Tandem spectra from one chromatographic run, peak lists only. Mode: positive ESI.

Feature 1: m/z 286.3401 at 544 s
103.061 330
113.061 446
160.133 322
180.174 330
217.907 330
220.932 619
226.125 388
266.164 396
268.304 289
284.290 999
284.330 652

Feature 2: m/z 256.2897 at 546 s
91.095 661
120.044 676
123.111 691
123.845 615
133.076 845
136.918 538
158.964 600
162.811 569
178.982 691
195.911 569
214.991 676
234.050 538
237.193 999
238.251 553

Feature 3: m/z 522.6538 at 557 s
231.005 459
270.318 658
272.318 541
292.209 576
294.957 564
313.195 435
334.071 412
385.169 705
480.267 999
489.294 482
495.378 435
518.121 459
519.382 482
519.576 459

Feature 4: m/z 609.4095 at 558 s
189.042 353
200.951 308
221.018 398
264.111 330
264.927 315
311.142 323
421.227 451
422.234 315
494.285 330
507.276 338
522.293 999
540.884 383
581.301 458
582.348 308

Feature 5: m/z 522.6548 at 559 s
135.052 738
144.926 799
159.006 645
184.882 676
249.139 722
271.319 922
320.856 707
328.934 738
341.285 645
375.681 906
387.151 753
411.869 645
429.284 738
520.583 999

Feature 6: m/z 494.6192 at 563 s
90.978 241
119.086 296
158.960 221
226.953 999
270.313 346
271.153 311
288.922 572
294.358 221
347.085 236
362.929 231
389.046 251
433.074 361
452.318 371
492.541 301

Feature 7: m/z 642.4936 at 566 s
158.962 999
186.140 646
225.185 480
226.951 607
243.144 617
311.206 519
397.783 558
424.951 470
442.865 529
506.030 460
631.940 470
639.422 490
639.947 451
640.448 784

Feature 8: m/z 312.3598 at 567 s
59.896 745
124.048 745
174.937 745
175.952 793
177.171 872
178.165 824
184.894 904
200.865 840
205.095 904
249.061 697
254.196 824
262.879 999
282.695 761
310.307 697

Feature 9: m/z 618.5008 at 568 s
164.123 999
194.931 981
209.040 832
288.928 777
295.232 814
301.214 758
333.276 740
417.885 814
447.309 814
466.527 832
494.318 740
514.371 832
548.805 740
609.436 740

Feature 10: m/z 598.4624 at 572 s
158.966 999
221.140 425
226.969 417
229.116 432
277.184 409
279.096 480
382.834 464
397.104 322
499.920 346
566.899 393
577.275 354
595.917 362
596.418 354
596.619 330

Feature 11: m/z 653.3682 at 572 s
296.152 428
421.244 999
467.238 445
503.247 479
505.957 453
549.276 764
551.261 437
562.767 428
565.288 512
566.292 554
593.269 529
620.409 613
620.904 647
631.894 437

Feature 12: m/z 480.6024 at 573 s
229.270 703
254.282 591
271.317 521
280.894 633
297.819 521
315.146 535
338.202 661
343.129 535
350.899 549
352.294 830
415.193 661
435.234 647
441.286 746
477.951 999

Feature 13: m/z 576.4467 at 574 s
166.091 452
207.105 420
214.953 444
276.146 357
391.314 396
439.757 404
440.246 365
507.306 507
536.572 373
553.036 396
565.894 999
568.499 428
573.903 357
574.405 817

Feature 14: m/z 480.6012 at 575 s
140.958 861
256.259 741
261.892 620
288.923 706
333.799 654
342.249 878
358.313 637
388.846 999
411.225 810
450.787 844
461.286 810
478.233 758

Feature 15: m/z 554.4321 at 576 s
189.089 758
196.119 832
199.151 906
226.946 869
251.128 925
284.910 684
291.143 684
301.179 703
303.858 869
357.771 777
358.780 962
417.234 999
543.892 962
544.385 906

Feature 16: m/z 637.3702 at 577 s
226.951 235
362.931 235
430.910 123
473.230 177
476.222 147
485.238 225
503.245 205
522.339 123
559.268 999
560.271 394
577.285 147
578.297 147
587.267 249
619.287 278

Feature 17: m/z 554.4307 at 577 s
226.947 700
245.114 463
277.168 402
358.268 515
417.754 556
418.878 453
420.904 639
470.152 484
521.375 494
524.414 443
550.857 463
551.908 999
552.128 659
552.867 618

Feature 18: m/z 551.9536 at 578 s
58.052 648
226.947 824
240.158 806
327.263 736
336.247 806
346.881 772
352.051 736
383.302 841
418.247 666
501.363 772
511.302 683
526.987 999
543.357 701
546.053 841

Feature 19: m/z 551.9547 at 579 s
135.001 729
214.157 856
244.121 840
272.189 919
277.172 777
282.306 698
315.945 666
345.245 761
362.927 809
364.197 666
489.204 650
536.356 602
543.364 682
548.646 999

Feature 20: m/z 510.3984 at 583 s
173.157 67
232.135 58
256.303 67
270.316 57
299.214 60
371.156 89
373.209 61
373.721 67
461.114 58
464.903 70
492.558 58
499.341 67
507.303 123
508.579 999

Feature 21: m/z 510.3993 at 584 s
166.086 60
226.952 59
302.057 62
329.237 75
373.814 65
388.854 64
395.730 73
397.224 98
428.239 59
481.284 59
499.351 73
507.333 74
507.871 61
508.580 999

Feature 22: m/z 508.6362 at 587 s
121.047 867
169.196 690
226.949 764
243.945 764
256.299 999
270.316 631
373.208 661
378.806 735
394.692 867
420.233 793
464.095 661
469.021 690
495.820 676
499.336 720

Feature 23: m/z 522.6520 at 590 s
184.885 620
226.952 278
270.317 803
317.923 266
320.861 392
323.682 266
385.141 266
389.857 266
399.235 278
416.753 310
430.929 266
488.845 329
520.583 999
520.701 323

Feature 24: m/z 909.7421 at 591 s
158.960 213
226.953 999
234.891 238
294.946 208
362.929 223
494.565 370
499.902 254
509.219 218
522.946 208
581.273 238
634.887 218
768.818 223
770.852 299
881.586 213

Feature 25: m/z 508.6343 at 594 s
152.035 720
226.945 599
254.210 826
256.301 573
270.309 560
288.929 533
304.890 586
304.925 746
306.896 546
309.010 613
323.242 786
371.159 599
506.289 586
506.564 999

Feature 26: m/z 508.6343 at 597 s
188.101 563
217.106 820
226.953 999
251.063 563
274.143 563
298.906 615
306.896 563
371.160 897
381.230 628
439.154 845
442.195 563
449.046 563
506.567 615
507.048 653

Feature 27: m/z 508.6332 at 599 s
111.071 392
184.892 408
190.914 399
226.951 871
268.963 392
270.313 424
306.898 999
320.839 384
371.164 999
478.253 399
489.801 352
497.803 384
505.352 359
506.562 591

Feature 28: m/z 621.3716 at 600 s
216.921 249
226.952 239
459.217 232
460.226 239
461.232 323
462.237 353
487.254 309
517.264 229
533.262 242
561.285 999
562.286 542
563.288 195
594.275 246
595.279 195

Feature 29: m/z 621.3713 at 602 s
146.117 480
460.228 178
461.232 231
462.234 195
473.238 132
474.230 108
533.262 200
561.285 999
562.286 298
563.297 130
593.272 191
594.275 175
619.428 107
619.618 107

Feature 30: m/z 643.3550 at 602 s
173.076 999
201.959 448
226.954 479
285.207 448
310.913 468
364.925 489
367.197 520
371.160 479
374.889 458
442.863 604
459.759 427
576.366 437
634.857 427
640.940 864

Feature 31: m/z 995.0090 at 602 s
226.953 381
243.937 86
319.895 82
352.893 82
430.915 161
438.238 86
451.376 80
465.232 91
466.929 101
522.597 999
523.600 435
601.853 87
898.753 86
949.459 87

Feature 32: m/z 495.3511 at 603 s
158.962 375
195.060 228
226.951 999
250.732 224
267.146 202
283.824 211
288.916 314
340.068 288
362.924 301
462.819 211
464.370 250
466.314 241
473.037 202
492.556 263

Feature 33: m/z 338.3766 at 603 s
114.094 493
128.108 412
142.125 300
149.138 312
150.128 325
177.170 375
191.214 300
226.228 356
240.227 337
268.265 481
296.335 343
303.304 999
321.315 905
336.350 343

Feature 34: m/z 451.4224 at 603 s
178.089 475
196.168 353
216.918 414
397.877 535
402.993 374
413.264 999
414.206 454
414.264 495
445.209 374
449.350 404

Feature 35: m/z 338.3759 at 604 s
97.099 165
135.118 432
142.119 141
151.153 152
169.168 152
185.170 141
198.185 234
207.210 152
254.277 152
268.261 176
282.276 179
303.304 554
304.310 176
321.317 999

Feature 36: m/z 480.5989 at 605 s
144.076 892
151.149 999
216.058 820
242.286 678
255.293 820
280.896 642
329.370 696
343.873 714
365.367 660
382.296 714
396.755 696
401.238 874
442.066 696
444.786 910

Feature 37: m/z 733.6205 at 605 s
226.956 999
230.929 442
242.924 673
268.298 404
312.086 413
374.771 461
390.852 413
400.286 519
430.929 480
494.555 750
495.573 442
498.897 903
566.881 721
731.470 461

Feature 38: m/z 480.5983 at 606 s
77.873 726
253.152 853
261.135 799
270.306 708
278.317 745
280.959 835
282.318 708
354.110 999
372.156 944
394.297 781
413.259 726
439.157 980
478.493 726
478.542 763

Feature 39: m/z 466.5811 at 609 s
120.992 925
124.897 703
129.049 722
214.255 999
215.249 722
242.283 647
274.065 888
295.118 647
332.822 703
397.029 758
399.192 758
442.146 740
463.776 685
464.305 703

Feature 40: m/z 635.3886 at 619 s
158.963 416
226.951 999
263.185 108
362.926 714
430.910 929
431.919 137
459.215 163
461.236 108
498.905 206
561.287 503
563.293 289
566.892 130
598.401 114
633.414 279

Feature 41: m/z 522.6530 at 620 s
109.102 389
184.889 999
270.309 743
296.330 398
320.863 813
354.347 460
366.940 460
370.658 398
388.865 389
389.854 424
473.814 398
479.979 416
520.581 875
520.694 380

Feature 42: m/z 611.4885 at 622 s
140.081 711
140.145 728
158.966 660
200.953 678
256.880 999
277.835 728
306.892 779
309.335 711
553.424 711
582.258 745
587.065 678
608.937 864
609.451 948
609.946 965

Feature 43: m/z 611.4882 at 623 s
226.949 999
239.958 361
282.317 348
333.236 355
387.783 380
456.852 342
548.344 342
582.398 529
603.297 400
608.675 413
608.743 477
608.943 548
609.461 747
611.495 355

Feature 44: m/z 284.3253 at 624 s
140.149 943
230.818 697
230.874 848
237.219 659
247.243 999
250.867 905
266.273 697
267.151 697
282.283 867

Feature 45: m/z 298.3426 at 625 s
135.115 622
179.059 671
184.890 999
202.000 770
252.869 950
283.170 655

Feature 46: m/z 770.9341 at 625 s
158.961 240
209.144 92
226.950 999
252.869 92
321.147 106
368.811 92
430.913 204
496.922 92
498.902 491
556.795 96
566.883 186
634.877 210
702.860 152
708.240 96

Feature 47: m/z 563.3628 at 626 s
158.963 359
226.951 999
252.872 264
294.945 298
362.925 670
430.910 285
431.914 255
434.247 588
435.255 316
447.214 471
535.268 272
535.306 631
536.320 484
561.402 376

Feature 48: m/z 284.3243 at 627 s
200.978 999
224.231 999
237.149 932
261.915 977

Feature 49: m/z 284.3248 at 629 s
91.909 754
97.098 754
110.901 876
149.105 894
223.145 614
243.072 666
262.895 701
266.283 614
268.304 614
280.904 999
282.170 684

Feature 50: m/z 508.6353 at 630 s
203.017 445
210.115 454
212.237 418
215.137 409
223.136 518
226.951 863
302.891 527
311.709 490
371.163 999
414.786 463
426.421 490
439.168 481
464.570 463
496.799 381

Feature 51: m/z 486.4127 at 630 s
220.889 654
226.951 926
233.082 744
264.935 672
324.928 999
329.683 926
336.926 908
351.193 944
351.704 708
352.896 690
470.818 672
483.526 980
484.708 726
486.418 762

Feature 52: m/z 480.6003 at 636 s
184.888 427
226.954 409
228.265 363
243.935 418
256.262 400
270.319 372
272.321 472
321.017 372
349.399 400
385.238 418
404.896 527
441.294 999
442.296 545
444.310 454

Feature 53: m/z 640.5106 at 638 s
158.964 621
226.957 594
306.933 594
363.930 688
401.931 594
437.871 580
438.838 594
439.964 675
488.907 648
507.147 958
637.964 999
638.251 648
638.601 608
638.685 864

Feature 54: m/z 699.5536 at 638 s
82.985 107
158.963 190
159.965 97
226.952 858
227.959 120
275.166 93
362.930 255
428.850 103
430.913 999
498.897 329
533.064 95
566.883 154
634.877 97
639.452 173

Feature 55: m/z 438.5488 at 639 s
109.117 220
111.115 225
122.067 251
186.217 400
216.926 266
242.284 574
321.031 225
321.859 287
343.909 251
344.186 231
371.161 999
418.782 236
436.224 287
436.487 302

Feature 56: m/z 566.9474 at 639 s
158.963 472
226.950 999
244.119 77
256.958 70
292.964 110
294.936 154
296.952 87
362.925 474
364.938 139
420.326 77
430.915 268
498.903 82
564.302 95
564.659 95

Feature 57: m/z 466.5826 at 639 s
214.266 632
226.951 999
230.254 764
262.860 558
265.966 617
271.206 617
303.173 676
305.182 617
310.948 602
326.103 602
329.247 558
352.807 558
362.925 573
463.341 573

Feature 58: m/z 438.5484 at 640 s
158.960 999
186.223 586
207.981 563
215.272 609
285.083 551
289.900 666
301.177 597
322.798 505
322.859 586
359.216 505
371.166 804
375.329 551
390.179 563
436.449 563

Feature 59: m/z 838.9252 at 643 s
158.962 221
226.951 999
293.176 85
356.154 85
362.876 100
430.906 230
495.573 93
496.579 80
498.901 159
566.886 297
567.896 82
634.876 135
702.862 255
770.874 118

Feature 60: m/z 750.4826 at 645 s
226.954 270
349.192 96
388.848 89
420.821 96
470.380 94
494.568 108
631.414 84
679.452 87
709.379 999
710.384 499
711.393 430
712.387 212
746.837 113
750.493 85

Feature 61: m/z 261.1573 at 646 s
138.909 609
142.894 426
148.133 633
155.884 426
160.088 475
178.991 439
235.899 560
258.274 573
259.024 585
259.119 999
259.279 463

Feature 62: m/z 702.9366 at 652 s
158.966 381
174.936 108
226.952 521
227.959 187
362.928 299
430.911 999
431.925 218
449.274 101
498.585 110
498.903 253
566.892 218
692.741 108
699.986 114
700.758 163

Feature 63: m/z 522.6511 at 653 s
184.890 544
185.139 367
216.928 374
270.316 639
285.053 374
290.148 381
345.702 353
352.397 347
456.832 449
462.041 353
514.153 353
519.348 374
519.564 516
520.578 999

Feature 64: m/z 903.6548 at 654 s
226.951 999
227.954 121
362.927 202
384.287 126
430.912 351
498.898 267
538.261 210
566.903 147
567.897 121
625.264 171
634.878 197
702.871 202
770.845 412
838.838 186

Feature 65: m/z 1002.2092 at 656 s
146.117 77
226.952 290
320.862 104
362.935 104
388.856 71
430.914 177
494.564 999
495.566 260
496.538 81
496.572 122
522.603 120
702.871 107
796.760 91
998.700 97

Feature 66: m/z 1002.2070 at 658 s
158.963 88
226.952 123
320.864 94
352.903 52
362.933 56
430.914 62
494.567 999
495.570 274
496.569 83
634.894 63
702.880 64
838.857 86
869.887 61
872.853 62

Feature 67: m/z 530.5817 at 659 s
158.967 149
199.085 149
226.951 999
259.927 139
268.168 156
346.991 160
418.359 139
446.966 149
465.233 184
485.276 153
498.894 153
522.866 177
527.306 187
528.548 225

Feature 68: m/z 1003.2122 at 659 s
158.963 75
226.952 228
494.565 999
495.569 749
496.566 57
522.592 87
634.886 86
702.865 130
728.784 57
770.837 62
796.774 61
838.857 73
867.806 59
975.268 55

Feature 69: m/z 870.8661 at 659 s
158.964 129
226.952 999
228.960 101
294.935 127
336.917 88
362.920 175
430.907 166
431.914 127
456.847 89
540.913 88
566.890 299
567.886 101
702.866 96
868.552 98

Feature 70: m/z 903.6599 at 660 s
158.964 165
226.951 999
227.956 150
294.938 213
362.925 387
430.916 259
566.892 189
607.246 107
625.268 171
634.881 121
702.861 200
770.842 142
900.729 110
901.629 126

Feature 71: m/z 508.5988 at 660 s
158.967 302
226.953 737
256.262 690
284.292 999
306.892 704
372.168 416
424.404 302
439.152 476
465.770 348
482.241 308
490.189 362
505.373 382
506.532 382
506.564 436

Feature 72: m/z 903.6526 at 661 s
226.951 999
294.937 162
357.161 107
362.933 207
430.917 186
565.240 211
566.891 338
626.288 122
634.868 353
702.862 134
770.851 235
838.819 122
838.869 124
885.549 115

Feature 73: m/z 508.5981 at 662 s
158.978 481
226.950 554
244.925 459
256.262 999
279.982 364
280.312 343
284.292 817
362.344 336
372.161 423
442.157 408
469.358 437
473.555 350
505.288 416
506.562 795

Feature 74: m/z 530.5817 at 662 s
158.963 419
159.972 202
186.182 180
226.950 999
238.905 216
243.942 239
259.089 258
294.930 221
337.727 193
516.093 212
527.432 193
528.264 249
528.365 304
528.461 175

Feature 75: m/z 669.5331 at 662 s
158.965 206
226.951 999
252.869 140
297.332 143
311.300 195
312.298 232
362.923 733
430.909 263
481.477 146
548.661 160
566.898 160
601.047 143
634.951 146
666.976 209

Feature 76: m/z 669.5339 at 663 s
66.018 311
226.951 999
283.257 443
311.177 384
320.863 337
331.221 317
362.922 701
430.913 628
431.910 423
498.896 490
500.901 317
634.873 311
639.869 331
667.487 542

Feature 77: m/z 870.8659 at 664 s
226.953 999
279.260 93
352.131 95
362.924 134
430.908 174
494.562 141
498.900 134
533.253 221
566.883 273
593.271 205
634.886 113
809.749 99
830.271 152
868.574 101

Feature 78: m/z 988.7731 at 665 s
226.952 518
362.931 149
451.191 112
480.545 145
482.523 145
494.565 189
498.899 176
568.920 121
709.378 999
710.189 125
710.383 558
711.374 413
712.381 248
782.818 114

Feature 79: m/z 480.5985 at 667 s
107.962 520
158.960 999
159.141 507
161.165 561
217.103 616
226.278 725
254.285 561
274.886 630
371.151 534
372.160 616
372.329 507
373.870 630
449.802 684
478.509 534

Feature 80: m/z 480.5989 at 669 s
97.102 734
148.943 640
226.254 593
243.935 640
256.302 578
263.130 999
282.827 578
371.162 578
389.936 843
411.110 593
413.263 624
441.359 765
478.158 687
478.236 765

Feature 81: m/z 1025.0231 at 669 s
226.949 127
294.935 53
338.368 55
362.927 71
399.247 49
450.489 48
494.565 999
495.567 245
496.568 161
497.570 62
522.590 89
592.804 52
857.834 47
968.843 86

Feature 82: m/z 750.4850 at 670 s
693.349 24
709.381 999
710.384 349
711.381 514
712.382 157
713.387 37

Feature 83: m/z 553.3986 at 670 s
54.950 85
151.077 86
420.881 92
441.209 299
443.234 85
472.366 83
497.277 999
498.282 527
499.284 134
506.575 81
508.543 306
550.623 223
551.336 113
551.632 81

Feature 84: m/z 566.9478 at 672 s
133.103 81
158.963 404
200.158 79
213.151 98
226.169 98
226.952 999
290.184 91
294.935 265
310.267 84
362.925 809
430.911 299
486.954 109
522.556 137
564.352 105

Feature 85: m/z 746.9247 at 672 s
693.344 36
709.379 999
710.382 316
711.377 167

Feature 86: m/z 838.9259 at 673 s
158.964 154
216.922 84
226.951 999
227.958 101
336.923 85
362.923 164
430.911 219
566.885 404
634.883 243
702.862 538
703.872 99
770.835 136
771.831 91
798.309 114

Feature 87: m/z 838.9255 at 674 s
74.877 68
158.964 194
226.951 999
362.927 195
430.914 377
498.906 131
499.895 80
566.886 483
634.875 313
635.869 78
702.860 621
704.876 89
770.857 147
836.600 101

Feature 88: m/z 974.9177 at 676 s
158.963 288
226.951 999
227.953 186
362.923 640
430.914 146
494.573 149
566.887 173
566.991 122
634.872 138
702.861 244
770.851 164
838.832 240
906.816 116
941.823 111

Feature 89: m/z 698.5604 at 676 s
158.964 175
226.951 999
311.295 153
329.242 90
362.931 151
430.911 665
480.568 94
492.700 96
498.901 212
566.887 305
629.087 124
634.887 116
669.459 102
695.993 92

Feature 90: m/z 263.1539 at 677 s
47.948 59
122.056 69
129.008 75
150.925 63
161.056 78
190.979 55
205.129 58
229.843 58
239.844 59
242.870 53
260.995 55
261.024 73
261.130 999
261.185 61

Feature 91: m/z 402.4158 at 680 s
125.099 281
132.084 276
150.092 999
197.975 248
235.168 293
240.239 259
263.128 259
265.965 276
333.837 259
362.333 248
364.070 237
364.199 237
366.961 237
400.282 547

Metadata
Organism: Cyanobacteria
MS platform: maXis
Preparation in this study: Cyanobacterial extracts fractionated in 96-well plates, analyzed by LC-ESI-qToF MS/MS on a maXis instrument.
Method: LC-ESI-qToF MS/MS, maXis
Project: Cyanobacteria
